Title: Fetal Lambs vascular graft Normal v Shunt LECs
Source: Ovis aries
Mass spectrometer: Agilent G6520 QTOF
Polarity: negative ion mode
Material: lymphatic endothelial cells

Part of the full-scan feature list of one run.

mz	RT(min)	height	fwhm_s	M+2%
384.878	5.54	1.7e3	9	-
840.531	5.54	1.5e3	15	-
676.660	5.54	1.5e3	12	-
379.084	5.54	1.4e3	7	-
807.995	5.54	1.4e3	14	-
466.721	5.55	4.2e3	22	-
243.955	5.55	2.5e3	9	-
419.827	5.55	2.0e3	13	-
670.666	5.55	2.0e3	11	-
560.744	5.55	1.6e3	9	-
350.804	5.57	4.6e3	20	-
616.562	5.57	3.1e3	10	-
348.808	5.57	3.0e3	23	-
526.677	5.57	2.8e3	22	-
388.710	5.57	2.0e3	13	-
818.480	5.57	1.8e3	8	-
383.912	5.57	1.8e3	12	-
476.751	5.57	1.6e3	20	-
728.630	5.57	1.6e3	11	-
594.661	5.57	1.6e3	8	-
344.908	5.57	1.6e3	7	-
518.799	5.57	1.4e3	7	-
814.480	5.57	1.4e3	8	-
96.922	5.59	4.6e3	23	-
377.084	5.59	4.1e3	22	-
386.714	5.59	4.0e3	13	-
361.867	5.59	3.7e3	16	-
996.010	5.59	3.4e3	28	-
279.058	5.59	3.0e3	14	-
245.952	5.59	2.2e3	8	-
740.460	5.59	1.8e3	8	-
592.667	5.59	1.4e3	18	-
679.509	5.59	1.4e3	5	-
324.762	5.60	4.9e3	16	-
676.514	5.60	4.8e3	9	-
506.627	5.60	4.3e3	11	-
556.601	5.60	3.0e3	10	-
359.868	5.60	2.8e3	14	-
1030.249	5.60	2.7e3	12	-
1086.231	5.60	2.6e3	10	-
